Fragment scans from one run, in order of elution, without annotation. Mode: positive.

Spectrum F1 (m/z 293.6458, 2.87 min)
89.0601 (19.7)
145.0176 (10.2)
161.0647 (15.4)
163.0283 (25.4)
174.0747 (13.8)
183.0761 (10.4)
189.0442 (30.2)
205.0921 (23.2)
207.0551 (41.6)
233.0701 (35.4)
249.1175 (22.8)
251.0812 (41.7)
271.1310 (100.0)
277.0963 (31.5)

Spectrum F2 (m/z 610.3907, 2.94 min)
87.0446 (2.9)
89.0606 (27.4)
133.0866 (29.0)
177.1130 (11.1)
221.1398 (2.9)
591.3593 (45.3)
592.3629 (12.9)
593.3650 (3.3)
608.3857 (100.0)
610.3908 (6.4)

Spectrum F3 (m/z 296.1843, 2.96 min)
80.0554 (34.0)
89.0606 (96.6)
90.0641 (5.8)
102.0679 (28.1)
124.0801 (16.4)
133.0870 (100.0)
134.0894 (4.7)
146.0937 (5.2)
155.1000 (20.9)
168.1100 (7.4)
177.1137 (26.7)
178.1180 (6.2)
199.1236 (5.6)
265.1615 (5.4)

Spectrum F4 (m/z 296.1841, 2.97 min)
80.0561 (18.5)
89.0607 (100.0)
102.0685 (34.6)
111.0726 (5.9)
120.0823 (6.1)
124.0804 (54.2)
131.0733 (5.8)
133.0865 (68.6)
134.0869 (9.1)
146.0950 (15.2)
151.0970 (5.3)
155.1006 (19.3)
177.1123 (28.3)
199.1284 (7.4)

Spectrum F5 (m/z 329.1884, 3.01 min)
89.0606 (100.0)
122.0650 (5.7)
133.0871 (43.9)
134.0912 (5.1)
144.0782 (34.2)
166.0898 (25.7)
175.0958 (7.0)
177.1124 (26.5)
178.1164 (5.5)
188.1035 (21.5)
210.1151 (7.8)
221.1377 (9.2)
283.1753 (6.2)
329.1861 (9.9)

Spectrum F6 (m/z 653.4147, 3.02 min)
87.0450 (5.3)
89.0606 (56.6)
131.0704 (3.7)
133.0862 (62.5)
134.0905 (2.8)
175.0965 (2.8)
177.1122 (26.3)
221.1384 (9.1)
265.1638 (3.6)
309.1919 (2.8)
635.3853 (94.1)
636.3888 (33.1)
637.3907 (6.2)
653.4149 (100.0)

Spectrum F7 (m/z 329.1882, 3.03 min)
80.0538 (4.2)
89.0605 (100.0)
102.0716 (4.4)
133.0863 (63.0)
135.0871 (4.9)
144.0775 (40.0)
166.0898 (39.8)
175.0951 (5.6)
177.1126 (22.5)
178.1163 (5.5)
188.1045 (26.5)
210.1217 (8.9)
221.1397 (12.6)
283.1733 (4.4)

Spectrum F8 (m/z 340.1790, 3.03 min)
89.0607 (2.0)
90.0614 (1.0)
133.0884 (2.5)
144.0777 (2.6)
155.0707 (0.7)
224.8574 (0.7)
226.0664 (0.8)
277.1014 (1.1)
283.1711 (0.8)
329.6910 (1.1)
337.6677 (2.0)
338.1766 (5.8)
338.6698 (2.2)
340.1788 (100.0)

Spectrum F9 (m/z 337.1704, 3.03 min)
89.0599 (13.7)
133.0869 (12.3)
144.0775 (8.0)
166.0905 (8.2)
177.1141 (4.3)
188.1021 (6.7)
189.0442 (5.0)
207.0533 (4.8)
233.0690 (5.5)
251.0794 (4.5)
277.0950 (4.7)
315.1585 (8.5)
329.1890 (5.3)
337.1705 (100.0)

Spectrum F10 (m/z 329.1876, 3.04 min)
89.0603 (100.0)
90.0623 (10.6)
126.0319 (8.6)
133.0848 (70.8)
144.0785 (80.6)
166.0919 (54.2)
175.0943 (8.8)
177.1140 (40.8)
188.1036 (26.4)
221.1370 (25.2)
232.1289 (9.9)
239.1481 (7.9)
318.2126 (8.1)
329.1863 (9.4)

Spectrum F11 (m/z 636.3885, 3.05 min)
87.0444 (9.1)
89.0606 (86.0)
131.0692 (9.4)
133.0869 (100.0)
134.0898 (6.3)
175.0983 (8.8)
177.1127 (42.5)
178.1176 (9.2)
221.1381 (8.9)
265.1652 (10.8)
309.1880 (6.7)
353.2204 (4.2)
397.2444 (8.4)
636.3865 (41.4)

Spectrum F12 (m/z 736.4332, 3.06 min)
89.0615 (25.9)
99.0452 (14.9)
131.0712 (11.7)
133.0867 (32.1)
137.0625 (8.6)
155.0773 (7.9)
177.1126 (6.7)
287.1478 (7.1)
349.1845 (6.6)
508.6141 (7.1)
675.3774 (9.0)
719.4025 (37.1)
720.4073 (14.7)
736.4319 (100.0)

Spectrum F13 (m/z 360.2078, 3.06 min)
89.0610 (100.0)
133.0882 (30.7)
144.0783 (60.6)
166.0900 (41.9)
177.1111 (19.2)
188.1066 (29.9)
189.0434 (15.7)
205.0950 (14.5)
218.1055 (22.9)
232.1347 (19.4)
254.1425 (14.5)
283.1784 (16.5)
351.2003 (45.4)
351.7203 (15.7)

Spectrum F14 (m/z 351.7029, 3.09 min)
87.0454 (3.6)
89.0606 (100.0)
90.0653 (4.8)
133.0866 (55.1)
134.0940 (6.5)
144.0786 (46.9)
166.0915 (58.6)
175.0955 (4.8)
177.1139 (28.8)
188.1050 (28.3)
210.1204 (14.9)
221.1431 (7.3)
232.1259 (4.4)
283.1775 (4.0)

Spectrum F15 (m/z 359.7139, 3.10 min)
89.0607 (100.0)
133.0869 (70.7)
144.0778 (45.0)
166.0898 (47.7)
177.1136 (45.4)
188.1042 (38.7)
210.1153 (22.7)
221.1411 (11.6)
232.1310 (18.5)
251.0821 (9.0)
321.1244 (7.8)
337.1704 (8.8)
351.2020 (50.8)
351.7024 (16.5)

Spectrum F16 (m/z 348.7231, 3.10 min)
80.0551 (14.5)
87.0467 (15.8)
89.0604 (100.0)
102.0698 (16.7)
124.0828 (11.2)
133.0870 (82.1)
144.0773 (19.9)
155.1017 (14.9)
166.0894 (9.3)
177.1128 (35.2)
199.1263 (10.7)
221.1376 (18.5)
243.1572 (8.8)
340.2113 (8.6)

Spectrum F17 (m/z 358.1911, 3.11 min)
80.0540 (14.3)
89.0610 (100.0)
102.0688 (14.0)
103.0402 (13.4)
124.0806 (12.7)
133.0853 (78.1)
144.0792 (29.4)
166.0906 (44.9)
177.1143 (26.7)
217.1088 (11.0)
232.1292 (17.2)
340.2080 (18.4)
340.7162 (10.8)
351.2017 (25.5)

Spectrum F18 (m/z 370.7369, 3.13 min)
80.0544 (8.6)
87.0449 (9.3)
89.0608 (94.8)
102.0689 (8.8)
124.0815 (11.3)
133.0868 (100.0)
144.0770 (12.5)
155.0985 (12.8)
166.0877 (10.9)
177.1128 (55.1)
199.1280 (28.7)
221.1395 (26.1)
362.2278 (10.5)
369.1859 (25.0)

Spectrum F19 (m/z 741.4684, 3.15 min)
87.0448 (5.3)
89.0607 (90.8)
90.0643 (4.2)
131.0700 (7.4)
133.0858 (90.9)
134.0911 (6.9)
175.0957 (6.7)
177.1130 (32.2)
221.1403 (9.3)
265.1654 (3.9)
723.4400 (52.6)
724.4451 (15.2)
725.4395 (5.3)
741.4663 (100.0)

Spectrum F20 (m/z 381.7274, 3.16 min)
89.0605 (100.0)
133.0867 (92.1)
144.0771 (44.5)
166.0918 (47.8)
177.1122 (47.5)
188.1044 (38.9)
210.1158 (29.3)
221.1393 (12.5)
232.1296 (20.5)
254.1442 (18.8)
277.0972 (11.7)
362.7283 (12.8)
373.2166 (57.9)
373.7171 (16.8)

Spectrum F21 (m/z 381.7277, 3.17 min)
89.0597 (63.3)
103.0398 (12.1)
133.0857 (100.0)
144.0779 (19.5)
151.0676 (10.1)
166.0905 (60.3)
177.1137 (36.9)
188.1040 (25.8)
210.1177 (11.7)
232.1342 (16.2)
251.0789 (12.1)
359.6837 (10.0)
362.2296 (10.9)
373.2109 (19.7)

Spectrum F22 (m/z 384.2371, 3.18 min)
80.0557 (10.2)
87.0450 (13.0)
89.0606 (100.0)
102.0684 (22.6)
124.0818 (16.0)
133.0859 (93.3)
144.0779 (6.2)
146.0924 (9.2)
155.0997 (25.5)
166.0890 (8.3)
177.1124 (38.7)
199.1263 (18.0)
221.1397 (24.7)
381.6968 (5.8)

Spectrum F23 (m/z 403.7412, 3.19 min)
89.0607 (100.0)
133.0861 (65.0)
144.0772 (24.4)
166.0904 (25.8)
177.1119 (45.3)
188.1037 (44.2)
199.1268 (14.4)
210.1154 (22.0)
221.1401 (11.6)
232.1308 (19.3)
384.2345 (15.0)
384.7404 (21.8)
395.2260 (43.0)
395.7273 (15.2)

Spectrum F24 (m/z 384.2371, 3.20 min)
80.0556 (16.5)
87.0445 (13.5)
89.0606 (97.7)
102.0673 (13.1)
111.0725 (5.9)
124.0813 (19.5)
131.0698 (5.2)
133.0868 (100.0)
146.0938 (13.0)
155.0999 (29.2)
164.1039 (6.5)
177.1118 (46.6)
199.1263 (18.8)
221.1394 (14.4)

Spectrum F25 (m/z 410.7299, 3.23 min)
89.0604 (100.0)
103.0373 (16.6)
133.0854 (84.4)
151.0674 (18.6)
173.0826 (18.6)
177.1124 (33.2)
188.0962 (16.0)
203.0818 (16.9)
218.1041 (20.8)
231.0713 (16.0)
391.2432 (16.6)
393.2057 (19.9)
399.7385 (20.5)
409.1576 (17.6)

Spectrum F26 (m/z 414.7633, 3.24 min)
80.0551 (9.8)
89.0602 (85.2)
102.0674 (16.2)
124.0823 (14.2)
133.0858 (100.0)
155.0992 (25.0)
166.0909 (17.5)
177.1124 (44.4)
199.1261 (18.3)
221.1373 (26.0)
243.1530 (15.1)
265.1671 (9.1)
406.2546 (15.0)
413.2101 (21.0)

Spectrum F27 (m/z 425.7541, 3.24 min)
89.0606 (100.0)
133.0868 (74.3)
144.0781 (16.3)
166.0916 (23.2)
177.1142 (35.3)
188.1038 (31.0)
199.1266 (13.0)
210.1171 (11.6)
232.1324 (22.9)
254.1387 (9.5)
406.2467 (11.3)
406.7483 (9.2)
417.2405 (35.8)
417.7444 (17.6)

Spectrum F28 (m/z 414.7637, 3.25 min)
87.0453 (10.0)
89.0603 (92.9)
102.0681 (10.0)
133.0870 (100.0)
144.0765 (12.0)
155.1009 (9.2)
166.0887 (14.0)
177.1115 (40.1)
188.1047 (9.0)
199.1246 (10.0)
221.1391 (28.7)
265.1667 (8.6)
406.2525 (10.3)
413.2071 (10.8)

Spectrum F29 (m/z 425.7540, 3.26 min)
89.0605 (100.0)
133.0867 (89.0)
144.0773 (22.1)
155.1001 (9.5)
166.0905 (35.7)
177.1140 (61.9)
188.1031 (23.3)
199.1262 (14.9)
210.1187 (11.3)
221.1388 (16.2)
232.1289 (26.5)
406.2527 (22.0)
417.2408 (37.8)
417.7414 (25.8)

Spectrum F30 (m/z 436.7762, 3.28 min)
89.0607 (100.0)
102.0677 (12.5)
133.0856 (79.2)
144.0772 (22.4)
155.0994 (17.0)
166.0902 (20.0)
177.1133 (67.6)
199.1284 (20.6)
210.1190 (13.4)
221.1382 (35.5)
243.1546 (14.6)
265.1680 (13.2)
428.2653 (12.3)
435.2211 (95.8)

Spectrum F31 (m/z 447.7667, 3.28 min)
89.0610 (100.0)
133.0858 (97.1)
144.0764 (30.3)
166.0918 (66.3)
177.1138 (58.3)
188.1066 (47.2)
210.1162 (50.0)
221.1416 (34.0)
232.1300 (39.2)
254.1464 (16.8)
428.2618 (37.3)
428.7714 (22.6)
439.2540 (62.3)
439.7525 (32.6)

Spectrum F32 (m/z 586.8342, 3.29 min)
87.0450 (17.5)
89.0611 (46.5)
133.0858 (51.0)
177.1113 (17.6)
217.1066 (14.4)
349.1828 (18.1)
375.2059 (14.0)
567.3336 (13.2)
567.8311 (15.9)
575.8457 (17.3)
576.3391 (17.5)
578.3256 (100.0)
578.8238 (45.7)
579.3198 (30.5)

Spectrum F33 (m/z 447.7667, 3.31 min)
89.0602 (100.0)
133.0869 (87.4)
144.0772 (17.5)
166.0920 (47.4)
177.1129 (49.0)
188.1047 (52.3)
199.1258 (16.8)
210.1166 (31.2)
221.1356 (20.1)
232.1300 (26.7)
254.1449 (21.2)
436.7762 (18.9)
439.2556 (44.5)
439.7555 (29.9)

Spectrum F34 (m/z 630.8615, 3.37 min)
89.0606 (73.5)
133.0870 (85.6)
177.1140 (45.2)
349.1813 (16.3)
393.2115 (19.2)
437.2384 (21.0)
481.2577 (19.0)
611.3593 (36.3)
611.8632 (16.8)
619.8698 (36.0)
620.3665 (39.0)
622.3478 (94.9)
622.8528 (100.0)
623.3502 (17.8)

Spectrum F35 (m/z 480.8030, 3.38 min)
80.0578 (5.7)
89.0604 (68.7)
102.0671 (6.0)
132.0734 (7.2)
133.0872 (100.0)
134.0910 (8.5)
144.0788 (11.3)
166.0896 (8.5)
177.1114 (39.2)
188.1032 (14.0)
199.1241 (7.9)
221.1376 (27.8)
243.1546 (15.1)
479.2471 (49.1)

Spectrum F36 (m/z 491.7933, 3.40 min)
87.0460 (22.2)
89.0605 (92.8)
133.0854 (100.0)
166.0902 (41.9)
177.1116 (42.6)
188.1042 (35.4)
221.1431 (22.5)
232.1328 (40.7)
254.1441 (31.9)
276.1584 (27.8)
439.7556 (16.1)
472.2862 (17.5)
483.2808 (58.3)
483.7775 (49.8)

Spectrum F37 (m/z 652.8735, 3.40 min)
89.0609 (100.0)
90.0629 (15.3)
133.0847 (62.2)
177.1121 (31.3)
243.1232 (16.1)
305.1575 (17.9)
393.2031 (22.1)
525.2874 (16.6)
633.3707 (17.2)
641.8851 (47.6)
644.3642 (86.5)
644.8637 (76.6)
645.3613 (36.3)
650.8961 (18.6)

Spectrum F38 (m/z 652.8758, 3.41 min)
89.0606 (100.0)
133.0867 (41.3)
177.1145 (32.9)
207.0538 (9.7)
394.2110 (13.3)
437.2327 (16.7)
481.2617 (19.2)
633.3747 (17.0)
641.8816 (30.6)
644.3655 (74.5)
644.8600 (50.1)
645.3686 (20.3)
650.3998 (9.9)
650.8923 (10.0)

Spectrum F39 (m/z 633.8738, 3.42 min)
81.0709 (22.5)
89.0618 (47.2)
133.0862 (100.0)
177.1125 (82.7)
239.1499 (24.7)
287.1542 (22.1)
343.1675 (88.2)
344.1707 (36.2)
349.1760 (26.6)
375.1974 (25.1)
630.3351 (35.4)
630.8362 (21.8)
630.8753 (25.8)
633.8781 (29.9)

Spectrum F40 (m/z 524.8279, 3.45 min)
89.0603 (84.7)
117.0930 (14.0)
133.0868 (100.0)
155.0995 (11.6)
166.0898 (24.8)
177.1124 (63.7)
188.1035 (16.3)
199.1278 (15.6)
210.1194 (12.2)
221.1387 (39.7)
243.1495 (17.9)
265.1665 (17.0)
353.2132 (13.2)
523.2746 (60.8)

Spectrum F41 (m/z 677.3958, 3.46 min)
87.0440 (22.0)
89.0611 (100.0)
133.0850 (85.2)
134.0897 (30.4)
177.1142 (52.0)
178.1139 (19.1)
199.0944 (18.8)
327.1972 (28.0)
393.2070 (27.7)
666.3747 (44.5)
666.8844 (22.5)
674.3658 (46.5)
674.8678 (55.5)
675.3623 (50.9)

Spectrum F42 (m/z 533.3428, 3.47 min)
89.0612 (100.0)
133.0872 (90.3)
144.0752 (21.1)
166.0919 (17.8)
177.1136 (49.4)
221.1404 (26.2)
232.1284 (28.4)
276.1565 (22.9)
524.8295 (37.1)
525.3297 (29.1)
527.3090 (45.2)
527.8138 (17.7)
531.2910 (19.6)
533.3439 (19.6)

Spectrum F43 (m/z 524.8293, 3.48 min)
87.0454 (17.6)
89.0614 (98.3)
103.0379 (15.7)
117.0936 (14.6)
133.0874 (100.0)
144.0769 (17.7)
166.0914 (27.5)
175.0985 (18.7)
177.1125 (99.1)
188.1054 (16.0)
199.1267 (16.7)
221.1383 (20.9)
243.1495 (12.1)
523.2753 (29.0)

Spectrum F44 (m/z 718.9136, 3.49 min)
89.0593 (75.3)
133.0876 (100.0)
177.1134 (35.8)
437.2328 (28.0)
481.2491 (23.2)
525.3022 (25.6)
707.9233 (46.7)
708.4199 (39.5)
710.4015 (77.4)
710.8993 (46.4)
711.4100 (34.6)
711.9244 (26.5)
716.4265 (43.1)
716.9384 (35.2)

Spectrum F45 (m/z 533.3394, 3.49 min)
89.0607 (100.0)
103.0395 (16.6)
131.0701 (18.2)
133.0868 (79.3)
177.1162 (17.1)
210.1149 (23.8)
221.1383 (38.6)
287.1778 (17.5)
524.8253 (29.0)
527.3068 (46.8)
530.2675 (17.3)
531.2887 (20.2)
531.7871 (16.4)
533.3400 (20.7)

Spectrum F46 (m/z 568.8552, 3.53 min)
87.0449 (11.6)
89.0610 (77.9)
102.0677 (13.5)
133.0860 (100.0)
134.0919 (13.0)
155.0999 (15.9)
166.0931 (18.3)
177.1130 (69.2)
188.1040 (16.0)
199.1252 (27.9)
221.1372 (25.3)
232.1301 (14.8)
265.1660 (13.2)
567.3004 (46.8)

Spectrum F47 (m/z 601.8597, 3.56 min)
89.0598 (64.4)
133.0857 (84.8)
177.1133 (64.2)
221.1381 (25.9)
254.1445 (14.0)
590.8693 (34.1)
591.3708 (14.5)
593.3465 (45.8)
593.8483 (22.6)
594.3457 (13.7)
594.8428 (14.1)
599.3876 (34.1)
599.8830 (28.3)
601.8581 (100.0)

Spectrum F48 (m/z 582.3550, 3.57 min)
80.0558 (17.0)
87.0442 (12.0)
89.0608 (100.0)
133.0869 (98.9)
155.0989 (26.5)
164.1088 (11.3)
177.0901 (10.2)
177.1141 (88.3)
199.1274 (39.0)
221.1372 (40.2)
243.1538 (18.5)
265.1619 (12.5)
571.3227 (12.7)
579.8485 (25.3)

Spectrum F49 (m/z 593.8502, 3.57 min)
87.0456 (11.1)
89.0596 (93.9)
124.0812 (9.1)
133.0867 (100.0)
155.0981 (9.9)
166.0915 (14.2)
177.1125 (47.1)
178.1161 (11.7)
188.1025 (20.8)
210.1166 (12.3)
221.1403 (30.4)
232.1271 (16.7)
254.1387 (9.1)
265.1656 (12.2)

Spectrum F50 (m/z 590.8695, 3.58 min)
87.0451 (15.9)
89.0609 (56.9)
133.0863 (100.0)
166.0921 (25.2)
177.1138 (78.9)
188.1079 (10.7)
199.1282 (20.1)
210.1151 (13.3)
221.1397 (27.4)
232.1317 (11.7)
243.1556 (16.2)
296.1926 (11.9)
589.3181 (13.5)
590.8647 (18.2)

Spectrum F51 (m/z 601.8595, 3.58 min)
87.0457 (20.6)
89.0607 (100.0)
133.0859 (88.4)
175.0986 (13.0)
177.1128 (99.7)
221.1385 (44.3)
232.1343 (18.3)
254.1435 (19.3)
591.3701 (20.2)
593.3458 (48.6)
593.8497 (20.3)
599.3799 (15.0)
599.8793 (32.5)
601.8563 (67.4)

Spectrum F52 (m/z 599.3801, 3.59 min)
80.0541 (13.3)
89.0608 (86.2)
133.0855 (100.0)
144.0778 (12.3)
166.0898 (22.6)
177.1124 (47.4)
188.1080 (22.8)
221.1404 (25.9)
590.8654 (57.5)
591.3680 (18.9)
591.8705 (12.7)
593.3498 (14.8)
593.8447 (19.5)
599.3855 (45.8)

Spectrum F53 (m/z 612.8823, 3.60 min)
89.0606 (92.5)
102.0686 (8.8)
117.0918 (7.5)
131.0669 (7.5)
133.0869 (100.0)
166.0901 (16.4)
177.1101 (47.8)
188.1040 (15.9)
210.1131 (11.7)
221.1394 (37.6)
265.1645 (8.4)
274.1810 (9.5)
604.3701 (13.9)
611.3260 (28.2)

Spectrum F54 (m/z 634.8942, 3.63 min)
87.0465 (16.7)
89.0608 (100.0)
102.0699 (15.2)
133.0860 (85.0)
155.0998 (16.7)
177.1130 (51.8)
210.1209 (14.8)
221.1384 (36.8)
243.1501 (24.0)
254.1456 (15.8)
276.1577 (22.5)
631.3575 (16.1)
633.3359 (72.2)
634.8967 (28.3)

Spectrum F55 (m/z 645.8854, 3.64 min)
80.0559 (16.1)
89.0609 (59.9)
133.0871 (59.5)
166.0908 (16.1)
177.1118 (23.8)
221.1364 (14.9)
634.8956 (36.0)
635.3928 (27.3)
635.8968 (14.1)
637.3727 (28.6)
637.8759 (22.8)
643.4091 (22.7)
643.9111 (34.1)
645.8843 (100.0)

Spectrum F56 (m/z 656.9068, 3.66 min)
89.0610 (100.0)
124.0829 (27.8)
131.0711 (13.7)
133.0853 (84.8)
175.0959 (20.2)
177.1128 (37.5)
199.1261 (15.9)
221.1408 (25.8)
243.1485 (30.1)
254.1402 (14.4)
265.1643 (15.0)
593.5989 (11.7)
653.8746 (19.1)
655.3574 (20.8)

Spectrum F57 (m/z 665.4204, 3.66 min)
89.0616 (47.9)
133.0867 (79.3)
134.0892 (12.3)
144.0751 (16.4)
166.0906 (18.3)
177.1112 (18.8)
221.1355 (13.2)
254.1471 (17.0)
391.1989 (11.4)
656.9140 (27.4)
657.4052 (17.0)
659.8863 (17.7)
663.3376 (16.6)
665.4173 (100.0)

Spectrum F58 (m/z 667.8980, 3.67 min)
89.0606 (99.3)
133.0871 (68.4)
144.0780 (25.5)
166.0899 (14.3)
177.1092 (35.1)
188.1085 (15.6)
232.1283 (15.6)
656.9089 (35.5)
657.4008 (20.1)
658.4088 (16.0)
659.3920 (16.7)
665.4225 (45.7)
665.9279 (36.3)
667.8974 (100.0)

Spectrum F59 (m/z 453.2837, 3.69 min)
80.0562 (19.0)
89.0605 (100.0)
102.0681 (24.8)
124.0841 (27.4)
133.0871 (96.8)
146.0934 (32.4)
155.0961 (44.6)
166.0910 (65.2)
177.1113 (74.1)
180.1013 (20.3)
199.1279 (34.0)
221.1422 (19.0)
239.1489 (18.5)
243.1492 (18.2)

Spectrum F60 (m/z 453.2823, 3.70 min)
89.0610 (100.0)
91.9929 (16.5)
102.0693 (22.3)
124.0797 (15.9)
133.0888 (77.4)
155.1000 (26.5)
177.1116 (45.7)
178.0256 (20.4)
178.1141 (24.7)
190.1252 (16.5)
215.1269 (57.6)
221.1422 (33.5)
355.2646 (14.3)
435.2615 (14.9)

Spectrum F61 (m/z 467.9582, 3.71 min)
87.0453 (24.4)
89.0608 (90.0)
102.0672 (26.9)
124.0814 (23.1)
133.0856 (100.0)
144.0778 (23.0)
177.1138 (58.0)
188.1068 (19.1)
215.1277 (61.1)
216.1325 (20.1)
221.1386 (31.2)
422.3022 (19.8)
435.2523 (20.7)
453.2718 (28.0)

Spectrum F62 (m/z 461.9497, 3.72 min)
80.0529 (15.8)
87.0464 (11.9)
89.0607 (66.0)
102.0681 (35.5)
124.0808 (13.6)
133.0873 (100.0)
134.0904 (11.7)
146.0917 (15.3)
155.0991 (31.4)
168.1082 (12.5)
177.1118 (59.8)
199.1282 (13.0)
210.1190 (15.0)
221.1366 (26.1)

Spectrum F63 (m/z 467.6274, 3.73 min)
80.0558 (20.7)
89.0606 (97.7)
102.0667 (27.2)
124.0843 (18.1)
133.0868 (100.0)
156.0783 (33.4)
177.1164 (46.1)
199.1309 (26.7)
215.1285 (89.1)
221.1378 (19.9)
345.1465 (40.2)
422.3049 (42.2)
435.2603 (36.0)
453.2731 (21.0)

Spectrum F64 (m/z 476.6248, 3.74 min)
80.0569 (20.5)
87.0457 (23.2)
89.0610 (100.0)
102.0681 (17.1)
124.0819 (24.8)
133.0870 (82.5)
134.0867 (8.5)
155.1005 (26.2)
166.0912 (8.9)
177.1112 (32.5)
188.1014 (10.2)
190.1205 (8.9)
199.1267 (12.5)
221.1389 (13.9)

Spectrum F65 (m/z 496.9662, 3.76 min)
87.0453 (15.7)
89.0610 (72.8)
102.0679 (11.8)
124.0817 (31.2)
133.0874 (100.0)
155.0984 (12.9)
166.0899 (16.6)
177.1135 (55.0)
188.1029 (23.2)
215.1284 (43.7)
221.1416 (30.6)
232.1313 (12.0)
243.1472 (13.3)
265.1613 (10.9)

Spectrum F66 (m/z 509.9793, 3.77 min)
89.0602 (100.0)
90.0658 (24.3)
102.0691 (36.2)
124.0810 (34.1)
133.0872 (81.4)
144.0773 (30.2)
155.1018 (19.1)
166.0891 (22.0)
168.1061 (20.7)
177.1137 (75.4)
199.1228 (28.4)
210.1184 (34.9)
215.1304 (56.6)
232.1293 (34.4)

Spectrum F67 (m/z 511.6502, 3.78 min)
80.0550 (13.5)
89.0611 (71.6)
102.0697 (17.1)
124.0810 (26.8)
133.0865 (43.0)
146.0937 (14.5)
155.0974 (20.2)
166.0934 (21.9)
177.1133 (47.6)
210.1169 (15.5)
215.1273 (100.0)
221.1376 (15.0)
479.2831 (20.4)
497.3001 (19.6)

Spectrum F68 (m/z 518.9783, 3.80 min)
87.0464 (14.5)
89.0611 (78.7)
102.0690 (8.8)
124.0787 (9.3)
131.0695 (9.2)
133.0872 (100.0)
144.0750 (15.6)
155.1021 (12.5)
177.1125 (53.0)
188.1030 (9.8)
199.1287 (21.6)
221.1388 (20.3)
265.1639 (11.2)
309.1882 (11.8)

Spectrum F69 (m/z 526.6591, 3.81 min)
89.0604 (41.2)
102.0672 (21.0)
107.0680 (9.9)
124.0805 (11.0)
133.0871 (100.0)
144.0820 (15.3)
155.1012 (34.8)
166.0935 (14.0)
175.0975 (8.0)
177.1123 (56.5)
188.1039 (8.7)
215.1284 (40.6)
221.1376 (23.5)
265.1691 (10.2)

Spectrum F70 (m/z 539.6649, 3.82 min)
80.0560 (13.0)
89.0612 (55.4)
102.0663 (14.7)
133.0871 (54.0)
144.0794 (12.7)
177.1137 (35.9)
188.1017 (15.4)
210.1166 (11.0)
215.1289 (100.0)
216.1339 (17.0)
243.1516 (11.3)
259.1542 (14.5)
303.1812 (11.1)
523.3166 (17.5)

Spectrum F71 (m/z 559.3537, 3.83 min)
89.0603 (5.8)
133.0884 (9.1)
215.1283 (100.0)
216.1320 (12.8)
259.1557 (10.2)
303.1801 (8.2)
347.2056 (8.3)
523.3143 (11.4)
524.3132 (5.3)
541.3151 (17.0)
542.3258 (5.2)
557.3123 (13.2)
557.6406 (5.1)
559.3486 (16.2)

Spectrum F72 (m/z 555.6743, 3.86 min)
80.0572 (26.2)
89.0617 (100.0)
117.0905 (21.7)
124.0836 (26.0)
133.0868 (70.4)
155.1025 (13.7)
177.1128 (42.7)
199.1266 (29.3)
210.1147 (15.4)
215.1277 (91.5)
221.1402 (26.6)
232.1249 (15.7)
523.3138 (14.6)
541.3259 (21.2)

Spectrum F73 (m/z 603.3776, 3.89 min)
89.0600 (4.7)
133.0891 (12.5)
197.1155 (7.5)
215.1284 (100.0)
216.1296 (14.6)
241.1519 (6.0)
259.1569 (12.8)
303.1811 (10.8)
567.3364 (16.4)
585.3513 (21.7)
586.3621 (7.6)
600.3224 (4.7)
601.3379 (12.4)
603.3773 (26.0)

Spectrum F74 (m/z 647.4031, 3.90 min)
89.0592 (12.9)
133.0857 (14.1)
177.1129 (4.9)
215.1296 (100.0)
216.1326 (14.3)
241.1438 (9.3)
259.1548 (20.8)
303.1812 (17.9)
304.1848 (6.2)
347.2055 (8.7)
611.3585 (12.3)
629.3744 (18.4)
630.3797 (8.0)
647.4018 (25.3)

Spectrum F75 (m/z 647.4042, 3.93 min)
89.0606 (8.1)
133.0898 (10.4)
134.0886 (4.3)
197.1148 (5.3)
215.1276 (100.0)
216.1316 (9.2)
241.1485 (4.3)
259.1538 (12.5)
303.1773 (12.1)
611.3696 (4.8)
629.3849 (5.4)
630.3763 (6.8)
644.0048 (5.1)
647.4093 (16.1)

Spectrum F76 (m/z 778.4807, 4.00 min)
89.0612 (14.2)
133.0863 (28.5)
134.0660 (7.6)
135.0798 (8.8)
215.1280 (100.0)
241.1426 (10.6)
259.1554 (35.5)
260.1623 (9.6)
301.1579 (8.2)
303.1803 (10.0)
347.2323 (7.2)
717.8560 (8.4)
743.4346 (9.2)
778.4861 (84.0)

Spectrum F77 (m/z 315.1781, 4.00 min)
81.0728 (6.7)
147.0287 (7.2)
149.0218 (7.4)
149.0614 (12.1)
164.9792 (5.2)
171.0793 (5.2)
200.0859 (5.4)
214.1116 (11.9)
257.1310 (12.6)
288.9288 (5.2)
289.1538 (13.0)
297.9073 (9.2)
307.1075 (7.9)
315.1790 (100.0)

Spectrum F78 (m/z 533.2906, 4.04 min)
89.0610 (25.0)
102.0692 (15.5)
133.0892 (35.9)
155.1019 (24.0)
177.1119 (21.9)
199.1232 (17.3)
226.1165 (10.2)
231.1407 (9.8)
243.1506 (12.7)
405.7562 (9.2)
462.6913 (8.8)
470.2670 (9.2)
525.2965 (9.0)
533.2941 (100.0)

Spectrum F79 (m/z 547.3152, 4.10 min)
87.0454 (6.7)
89.0616 (8.4)
133.0879 (12.3)
177.1098 (10.1)
199.1342 (27.8)
225.1387 (10.2)
299.1766 (37.3)
300.1794 (12.4)
422.2413 (6.4)
429.2287 (8.2)
437.2463 (6.4)
523.0156 (7.1)
545.3011 (9.3)
547.3120 (100.0)

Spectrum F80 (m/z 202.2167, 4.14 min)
83.0228 (8.4)
158.1852 (4.9)
184.2063 (26.9)
187.0683 (5.6)
188.0108 (7.5)
199.0947 (10.8)
202.2183 (100.0)

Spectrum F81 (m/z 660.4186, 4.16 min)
88.0406 (12.5)
89.0613 (33.2)
133.0893 (11.3)
177.1177 (19.1)
178.1160 (11.0)
211.1445 (14.4)
229.1425 (100.0)
230.1487 (22.6)
301.1837 (15.4)
317.1998 (27.0)
325.1534 (16.0)
482.4308 (11.0)
559.0383 (11.9)
660.4222 (76.5)

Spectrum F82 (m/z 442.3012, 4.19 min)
89.0625 (4.3)
133.0882 (4.6)
143.1075 (100.0)
144.1081 (3.0)
257.0930 (2.3)
275.1797 (2.0)
277.2119 (2.1)
408.4695 (2.0)
425.1935 (2.7)
425.2784 (34.7)
426.2756 (7.5)
427.2710 (2.3)
442.3004 (14.1)

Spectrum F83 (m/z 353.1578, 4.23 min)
81.0710 (10.1)
99.0796 (11.1)
133.1000 (10.7)
143.0870 (11.1)
151.1134 (46.3)
175.1132 (33.2)
188.1106 (10.1)
233.1174 (14.4)
235.1383 (20.1)
247.9279 (10.1)
293.1345 (81.2)
307.0076 (17.4)
332.1516 (11.7)
353.1591 (100.0)

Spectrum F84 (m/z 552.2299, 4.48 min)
124.0933 (9.8)
133.0881 (15.6)
357.2821 (12.3)
395.2237 (30.1)
413.2339 (59.6)
431.2468 (22.0)
449.2592 (13.4)
493.1976 (15.7)
511.2103 (28.8)
529.2202 (100.0)
530.2169 (26.8)
531.2098 (12.0)
547.2253 (26.1)
548.2239 (12.9)

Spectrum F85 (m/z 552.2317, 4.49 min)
87.0446 (9.4)
395.2266 (17.9)
396.2281 (6.2)
413.2410 (44.6)
414.2467 (7.7)
431.2520 (16.7)
493.1928 (13.3)
511.2051 (17.5)
512.2089 (7.4)
529.2178 (100.0)
530.2195 (17.9)
547.2259 (39.9)
548.2474 (9.2)
549.4030 (7.1)

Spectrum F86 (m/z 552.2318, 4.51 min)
177.1115 (9.2)
273.0027 (11.0)
365.1815 (9.4)
395.2204 (14.0)
396.2314 (9.4)
413.2364 (49.4)
414.2442 (15.0)
493.1942 (10.8)
511.2163 (39.2)
529.2153 (100.0)
530.2190 (11.7)
531.2238 (22.1)
547.2219 (16.7)
549.4064 (10.2)

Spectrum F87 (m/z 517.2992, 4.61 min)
81.0702 (14.9)
163.0272 (12.9)
177.0480 (13.2)
196.0621 (12.2)
227.0307 (13.9)
227.1169 (12.9)
228.1426 (13.2)
255.1853 (13.9)
263.1669 (14.9)
322.1341 (11.9)
393.2335 (13.2)
411.1534 (11.2)
455.8770 (14.9)
517.2996 (100.0)

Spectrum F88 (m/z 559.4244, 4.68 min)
110.0654 (17.7)
117.0926 (100.0)
169.1236 (37.6)
175.1407 (39.8)
233.1822 (25.8)
291.2161 (23.1)
301.1633 (24.7)
313.0759 (26.3)
318.8186 (23.7)
333.2359 (24.7)
504.7692 (22.0)
512.0956 (18.8)
541.3924 (78.5)
556.2744 (17.7)

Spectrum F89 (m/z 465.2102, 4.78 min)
89.0665 (13.7)
101.0605 (11.5)
107.0869 (9.0)
131.0804 (11.5)
145.0995 (15.5)
241.1747 (9.9)
243.0600 (9.0)
345.1689 (16.8)
405.1916 (12.7)
409.0942 (10.2)
421.3472 (9.6)
421.9874 (9.3)
453.0433 (12.4)
465.2127 (100.0)

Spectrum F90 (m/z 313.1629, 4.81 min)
97.0641 (6.2)
107.0881 (6.8)
118.0798 (7.0)
125.0560 (6.8)
151.1145 (11.7)
175.1078 (8.1)
183.8323 (7.0)
195.0202 (6.4)
219.1196 (6.8)
223.1017 (6.2)
237.1149 (8.3)
252.0702 (7.7)
296.1643 (11.9)
313.1633 (100.0)

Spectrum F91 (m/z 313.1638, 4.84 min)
80.9475 (8.5)
84.0795 (8.7)
93.0703 (9.0)
131.0896 (9.5)
149.0594 (12.0)
166.1277 (8.5)
199.0835 (9.0)
237.1073 (12.8)
275.2054 (16.1)
282.9218 (8.2)
293.2169 (7.9)
294.2150 (14.9)
311.1846 (12.8)
313.1627 (100.0)

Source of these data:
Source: Homo sapiens
Instrument: maXis impact HD
Preparation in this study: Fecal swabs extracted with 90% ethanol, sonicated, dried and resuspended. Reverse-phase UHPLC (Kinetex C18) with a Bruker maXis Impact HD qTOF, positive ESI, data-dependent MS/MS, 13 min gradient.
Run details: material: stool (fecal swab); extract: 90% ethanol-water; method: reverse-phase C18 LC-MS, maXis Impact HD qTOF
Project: American Gut Phase 1 - Metabolomics
